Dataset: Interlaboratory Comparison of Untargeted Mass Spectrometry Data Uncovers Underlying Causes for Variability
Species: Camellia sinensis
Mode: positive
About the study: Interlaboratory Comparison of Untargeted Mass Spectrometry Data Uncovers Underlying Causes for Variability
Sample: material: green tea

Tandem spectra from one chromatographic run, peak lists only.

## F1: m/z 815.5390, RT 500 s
579.0727,1000; 184.0731,895; 555.3898,802; 778.5278,536; 350.8549,533; 581.0577,396; 556.3818,380; 352.8551,338; 350.8774,311; 313.2741,270; 557.3931,256; 539.3891,220; 639.4285,192; 511.4255,191; 580.0652,172; 579.1099,165; 677.0457,165; 637.4698,164

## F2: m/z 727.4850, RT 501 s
184.0723,1000

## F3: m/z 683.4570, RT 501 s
184.0741,1000

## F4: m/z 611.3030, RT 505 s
355.0702,1000; 356.0718,701; 357.0672,537; 567.2928,351; 221.0836,233; 538.2562,232; 537.2463,171; 281.0504,161; 358.0673,117; 568.2980,110; 465.2303,109; 222.0830,80; 282.0521,79; 578.1259,61; 283.0545,60; 415.0356,53; 266.9988,50; 466.2263,49

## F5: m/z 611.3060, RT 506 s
355.0696,1000; 356.0706,671; 357.0678,387; 567.2943,181; 281.0518,175; 221.0865,152; 358.0744,97; 222.0853,96; 537.2438,90; 283.0508,85; 416.0384,78; 538.2515,77; 147.0696,66; 267.0031,63; 568.3049,54; 282.0547,48; 221.0718,48; 223.0826,47

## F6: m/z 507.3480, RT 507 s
371.1638,1000; 426.1403,708; 424.1437,604; 425.1530,338; 427.1440,331; 195.0030,310; 313.2714,241; 372.1654,160; 383.1094,109; 489.3487,101; 428.1376,91; 239.2366,83; 335.2568,81; 353.2661,80; 384.1206,78; 176.9933,76; 133.1004,75; 339.2889,68

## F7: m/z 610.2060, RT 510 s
355.0697,1000; 356.0710,423; 221.0842,265; 357.0673,192; 281.0509,164; 415.0388,68; 282.0507,59; 358.0690,54; 222.0848,50; 266.9990,41

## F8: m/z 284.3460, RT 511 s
242.2473,1000; 155.1398,727

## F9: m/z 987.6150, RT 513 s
987.5822,1000; 986.5709,96; 987.7299,7

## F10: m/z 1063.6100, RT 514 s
605.4751,1000; 587.4651,962; 507.4054,819; 313.2757,730; 547.4310,462; 588.4653,435; 467.3736,409; 606.4821,354; 349.2390,332; 508.4123,313; 229.1441,254; 623.4370,208; 548.4380,193; 367.2449,170; 363.2177,163; 749.5221,162; 468.3752,161; 275.2011,128

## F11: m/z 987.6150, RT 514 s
985.5904,1000

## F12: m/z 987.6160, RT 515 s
371.1694,1000

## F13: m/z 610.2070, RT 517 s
355.0702,1000; 356.0712,361; 221.0851,225; 357.0687,191; 281.0519,169; 222.0874,63; 415.0370,60; 282.0519,52; 358.0673,45; 147.0666,45; 371.1042,40

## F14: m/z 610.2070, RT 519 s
355.0707,1000; 356.0705,408; 221.0847,247; 357.0684,237; 281.0528,194; 222.0865,74; 591.4397,72; 282.0509,67; 415.0374,62; 358.0674,43; 400.9861,43; 371.1006,41

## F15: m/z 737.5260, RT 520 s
184.0767,1000; 371.1599,432; 688.4515,412; 481.3506,316; 281.0485,298; 595.4784,297; 721.4548,234; 689.4675,202; 185.0751,195; 257.1805,195; 527.1569,160; 689.4343,148; 275.1982,143; 372.1624,128; 479.3416,125; 243.1330,122; 410.0930,108; 688.2839,106

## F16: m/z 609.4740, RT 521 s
355.0704,1000; 356.0699,361; 281.0505,215; 357.0705,184; 221.0852,181; 591.4389,105; 415.0379,70; 592.4393,62; 222.0852,52; 282.0532,48; 489.0545,42; 371.1041,42

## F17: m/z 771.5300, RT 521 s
609.4512,1000; 610.4556,443; 611.4557,128; 591.4371,58; 753.4905,43

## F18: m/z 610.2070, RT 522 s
355.0704,1000; 356.0716,373; 221.0851,239; 357.0692,222; 281.0526,189; 591.4422,75; 222.0856,73; 517.4036,60; 358.0688,56; 415.0392,53; 489.0558,51; 267.0001,50; 400.9829,49; 282.0509,49; 147.0662,45; 592.4399,43

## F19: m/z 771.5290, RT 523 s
609.4514,1000; 610.4543,497; 611.4557,117; 591.4391,63; 753.4968,47

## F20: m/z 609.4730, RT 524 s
355.0707,1000; 356.0708,365; 221.0854,248; 357.0685,183; 281.0520,170; 591.4409,133; 415.0368,59; 222.0885,56; 592.4409,51; 517.4052,47; 266.9995,41; 489.0584,41; 400.9822,41

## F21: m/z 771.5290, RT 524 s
609.4509,1000; 610.4553,469; 611.4612,113; 591.4369,78

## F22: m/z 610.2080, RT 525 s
355.0710,1000; 356.0718,323; 221.0848,210; 357.0699,206; 281.0520,165; 282.0539,56; 415.0358,55; 593.2395,50; 222.0859,50; 358.0669,49; 489.0569,44

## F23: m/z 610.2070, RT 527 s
355.0700,1000; 356.0700,338; 357.0686,219; 221.0850,199; 281.0521,175; 415.0378,59; 222.0844,48; 282.0539,43; 223.0825,43

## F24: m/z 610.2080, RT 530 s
355.0703,1000; 356.0719,319; 357.0677,223; 221.0841,207; 281.0517,148; 415.0361,66; 358.0674,50; 222.0874,50; 266.9996,48; 400.9864,45; 282.0522,45; 371.1002,42; 489.0572,41

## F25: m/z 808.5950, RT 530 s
184.0738,1000; 790.5580,314; 690.4694,239; 791.5612,143; 772.5496,109; 691.4730,99; 794.5286,80; 773.5479,78; 185.0759,58

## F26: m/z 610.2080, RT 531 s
355.0705,1000; 356.0713,364; 357.0678,253; 221.0842,249; 281.0506,169; 415.0368,73; 222.0850,57; 400.9850,48; 282.0528,44; 147.0681,42

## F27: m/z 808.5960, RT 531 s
184.0744,1000; 790.5584,302; 690.4717,218; 791.5615,162; 772.5478,157; 650.4367,92; 691.4709,91; 794.5364,91; 773.5500,70; 185.0777,63; 792.5648,60

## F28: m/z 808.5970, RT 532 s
184.0744,1000; 790.5569,363; 690.4699,191; 791.5629,165; 772.5481,163; 650.4388,125; 691.4708,88; 794.5341,84; 773.5485,72; 185.0780,60; 651.4439,46

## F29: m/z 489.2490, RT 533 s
105.0708,1000; 339.2898,549; 119.0498,233; 475.2806,138; 252.8765,119; 106.0750,103; 155.0125,88; 252.8875,65; 350.8544,55; 229.0875,48; 133.0891,46; 410.1297,45; 111.0451,44; 229.0493,41; 254.8723,41

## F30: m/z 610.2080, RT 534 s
355.0704,1000; 356.0711,378; 357.0684,224; 221.0847,222; 281.0515,167; 415.0356,83; 358.0701,57; 222.0857,51; 282.0531,51; 489.0574,47; 266.9998,46; 400.9817,45

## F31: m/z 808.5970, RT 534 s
184.0743,1000; 790.5564,308; 650.4382,213; 690.4672,176; 791.5627,166; 772.5450,161; 794.5313,89; 651.4446,85; 773.5513,73; 185.0770,59; 691.4774,50; 792.5648,42

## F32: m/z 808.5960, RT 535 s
184.0741,1000; 790.5580,387; 650.4371,228; 791.5569,162; 772.5485,152; 794.5317,129; 690.4719,123; 773.5531,83; 651.4389,68; 185.0780,61; 754.5379,60; 691.4719,50

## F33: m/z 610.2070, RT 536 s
355.0701,1000; 356.0714,374; 221.0848,257; 357.0688,197; 281.0515,168; 415.0385,76; 222.0863,53; 358.0686,51; 489.0545,44; 371.1022,44; 282.0574,43; 400.9861,41

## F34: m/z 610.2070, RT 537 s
355.0703,1000; 356.0706,348; 221.0849,224; 357.0678,222; 281.0518,164; 222.0866,59; 282.0508,52; 415.0437,48; 358.0689,41; 371.1012,41

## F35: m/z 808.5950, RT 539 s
184.0742,1000; 650.4385,318; 790.5580,288; 794.5323,154; 651.4436,131; 791.5656,126; 772.5389,95; 773.5458,57; 792.5300,55; 185.0783,54; 772.5693,46; 690.4716,44

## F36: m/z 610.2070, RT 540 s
355.0703,1000; 356.0709,395; 221.0856,242; 357.0689,212; 281.0513,187; 415.0378,69; 222.0857,65; 282.0527,50; 371.1008,48; 266.9995,41; 358.0723,40

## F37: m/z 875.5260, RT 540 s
279.1577,1000; 535.4053,321; 184.0744,173; 280.1636,156; 536.4119,134; 313.2694,134; 591.2338,122

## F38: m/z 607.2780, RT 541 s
355.0702,1000; 356.0719,220; 221.0846,194; 281.0515,177; 415.0379,75; 547.2383,66; 579.2586,59; 147.0659,52; 400.9854,51

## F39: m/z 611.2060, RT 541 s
355.0706,1000; 356.0702,517; 357.0677,369; 221.0848,260; 281.0521,195; 358.0680,81; 282.0513,68; 415.0364,67; 222.0865,63; 371.1006,47; 266.9975,45; 283.0523,45; 416.0352,44

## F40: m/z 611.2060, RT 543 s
355.0702,1000; 356.0703,509; 357.0690,364; 221.0852,227; 281.0515,183; 358.0689,100; 222.0862,77; 282.0522,73; 415.0366,64; 283.0505,51; 267.0004,49; 400.9858,49; 416.0386,45; 147.0674,41

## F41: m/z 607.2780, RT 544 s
355.0699,1000; 356.0720,206; 221.0847,188; 281.0512,145; 415.0357,79; 547.2352,64; 579.2592,59; 371.1007,45

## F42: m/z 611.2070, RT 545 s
355.0701,1000; 356.0710,542; 357.0679,365; 221.0851,264; 281.0507,172; 358.0688,109; 222.0864,81; 415.0385,81; 282.0504,64; 266.9995,53; 371.1002,49; 283.0495,42

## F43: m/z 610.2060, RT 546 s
355.0701,1000; 356.0714,350; 221.0848,226; 357.0683,204; 281.0512,179; 415.0374,64; 222.0855,50; 371.1009,45; 400.9850,44

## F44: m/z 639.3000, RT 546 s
498.3910,1000; 579.2592,719; 621.2441,364; 497.3857,348; 623.2467,324; 566.2417,311; 313.2835,302; 133.0850,279; 580.2693,256; 177.1115,217; 499.3941,217; 183.2142,206; 469.3502,203; 89.0620,203; 237.0820,197; 349.2326,197; 623.5101,184; 335.2527,183

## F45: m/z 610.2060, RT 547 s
355.0701,1000; 356.0711,355; 221.0844,238; 357.0678,233; 281.0513,159; 415.0375,64; 222.0860,51; 282.0510,51; 147.0657,48; 358.0689,46

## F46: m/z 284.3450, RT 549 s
268.9781,1000; 269.9760,208; 266.9969,193

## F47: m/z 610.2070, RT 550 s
355.0707,1000; 356.0714,366; 221.0854,239; 357.0675,232; 281.0519,165; 415.0373,65; 371.1000,55; 358.0695,52; 282.0518,51; 222.0851,46; 400.9860,45; 489.0548,41

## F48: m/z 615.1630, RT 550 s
357.0693,1000; 358.0697,864; 359.0670,856; 356.0705,515; 222.0845,238; 283.0497,209; 360.0587,152; 291.2352,149; 355.0757,147; 223.0846,140; 133.0849,124; 357.0480,122; 109.1006,116; 404.9840,106; 223.0699,103; 495.1177,101

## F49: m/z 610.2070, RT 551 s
355.0703,1000; 356.0706,332; 221.0847,237; 357.0681,202; 281.0519,165; 415.0360,66; 371.1006,53; 282.0522,47; 222.0860,46

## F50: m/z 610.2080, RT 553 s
355.0704,1000; 356.0709,326; 221.0847,248; 357.0679,217; 281.0522,178; 415.0369,80; 222.0857,60; 358.0672,48; 400.9848,44; 371.1010,43; 489.0564,41; 282.0524,40

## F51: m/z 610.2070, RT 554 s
355.0705,1000; 356.0706,331; 221.0849,227; 357.0676,208; 281.0517,149; 415.0362,64; 282.0521,57; 222.0863,52; 358.0681,52; 266.9991,41

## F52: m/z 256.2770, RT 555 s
136.9337,1000; 102.0915,567; 144.1364,401; 69.0733,382; 88.0764,359; 130.1208,318; 240.2682,316; 200.2086,292; 186.1850,237; 139.1096,229; 60.0779,229; 116.1129,215; 229.0470,196; 158.1517,188; 175.1557,184; 238.9168,177; 95.0869,176; 176.9679,176

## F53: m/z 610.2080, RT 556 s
355.0699,1000; 356.0715,357; 221.0843,233; 357.0681,225; 281.0513,182; 415.0355,66; 222.0868,53; 358.0684,52; 282.0509,47

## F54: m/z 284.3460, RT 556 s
268.9794,1000; 268.9647,398; 267.0042,270; 109.1013,252; 137.1367,225; 95.0873,212

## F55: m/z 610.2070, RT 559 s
355.0710,1000; 356.0705,339; 221.0845,236; 357.0688,218; 281.0520,176; 415.0375,72; 222.0848,60; 282.0515,54; 358.0688,47; 489.0553,44; 147.0666,40

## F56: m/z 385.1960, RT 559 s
324.3258,1000; 366.3386,708; 373.2675,671; 346.3013,511; 281.0498,506; 370.2631,434; 367.3385,428; 326.9684,409; 97.1016,379; 173.1339,327; 372.2691,320; 133.1026,319; 356.2255,319; 260.1453,317; 111.1204,311; 344.1350,303; 102.0645,297; 325.3286,295

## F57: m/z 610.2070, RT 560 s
355.0704,1000; 356.0703,337; 221.0847,240; 357.0693,217; 281.0520,166; 415.0365,77; 222.0853,47; 358.0681,46; 489.0558,46; 282.0530,45; 400.9849,41

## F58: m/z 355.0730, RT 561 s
355.0715,1000; 266.9984,715; 341.0165,527; 336.3266,376; 73.0469,255; 256.2629,166; 267.9980,151; 338.3449,100; 149.1271,98; 337.3322,85; 324.9948,83; 313.3274,83; 156.1418,70; 296.2947,69; 342.0038,62; 269.0012,62; 123.1166,61; 69.0719,56

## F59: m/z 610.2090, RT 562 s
355.0700,1000; 356.0711,358; 221.0847,240; 357.0688,217; 281.0515,159; 415.0368,66; 222.0870,54; 282.0515,48; 358.0668,44; 489.0520,43; 335.2586,41; 371.1000,40

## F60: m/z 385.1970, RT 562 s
324.3287,1000; 326.9669,846; 223.0623,644; 368.3851,532; 95.0857,510; 344.2339,501; 281.0563,456; 133.0958,416; 247.2417,414; 325.3280,361; 111.0420,317; 274.1581,300; 179.1443,294; 356.2319,286; 371.2569,275

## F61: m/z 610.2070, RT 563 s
355.0704,1000; 356.0716,352; 221.0852,241; 357.0682,224; 281.0510,154; 222.0872,60; 415.0372,57; 335.2575,56; 282.0524,51; 333.2418,49; 593.4550,43

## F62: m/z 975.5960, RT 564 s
975.5638,1000; 974.5256,10; 974.5652,9; 975.6743,8

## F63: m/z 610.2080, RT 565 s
355.0705,1000; 356.0710,388; 357.0682,235; 221.0848,219; 281.0522,189; 335.2587,77; 415.0363,70; 259.2049,56; 282.0520,55; 593.4572,52; 333.2410,48; 222.0856,44; 358.0688,42; 371.1006,42; 266.9995,40

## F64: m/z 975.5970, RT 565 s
975.5636,1000; 974.5300,15; 974.5748,8

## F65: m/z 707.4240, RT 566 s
707.3978,1000; 707.4796,37; 707.1672,27; 707.5070,15; 706.5114,12

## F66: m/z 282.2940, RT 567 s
247.2429,1000; 265.2540,710; 97.1025,559; 83.0868,522; 121.1012,471; 135.1174,423; 149.1331,354; 111.1172,329; 109.1018,313; 69.0711,293; 95.0868,276; 177.1640,234; 266.2569,221; 81.0704,216; 266.9980,213; 114.0935,211; 100.0768,209; 128.1072,208

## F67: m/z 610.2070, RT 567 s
355.0708,1000; 356.0706,366; 221.0852,250; 357.0693,220; 281.0515,189; 591.2596,85; 415.0365,69; 592.2643,57; 282.0512,49; 222.0854,48; 358.0707,45; 489.0566,41; 335.2572,41; 371.1019,40

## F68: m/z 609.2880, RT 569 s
355.0704,1000; 356.0712,331; 591.2604,258; 221.0853,216; 357.0687,184; 281.0522,177; 549.2487,154; 592.2642,101; 550.2516,90; 415.0385,77; 548.2415,60; 531.2391,51; 282.0525,47; 371.1021,47; 400.9838,46; 222.0866,40

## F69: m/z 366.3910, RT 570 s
284.2958,1000; 199.9663,385; 285.2992,269; 326.9675,194; 327.9684,78

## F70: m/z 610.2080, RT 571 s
355.0703,1000; 356.0707,362; 221.0849,229; 357.0681,214; 281.0513,165; 415.0365,73; 222.0865,56; 358.0669,46; 282.0519,45; 400.9810,44

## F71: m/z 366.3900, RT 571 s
284.2952,1000; 285.2987,225; 199.9666,194; 326.9677,181; 327.9686,51; 328.9629,42

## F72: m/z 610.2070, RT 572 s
355.0705,1000; 356.0708,358; 221.0852,231; 357.0676,220; 281.0514,155; 415.0368,64; 222.0847,46; 282.0520,46; 400.9846,41; 358.0681,41

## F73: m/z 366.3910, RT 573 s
284.2956,1000; 285.2985,197; 199.9665,132; 326.9673,79

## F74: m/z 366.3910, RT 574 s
284.2953,1000; 285.2984,218; 199.9666,93; 326.9650,40
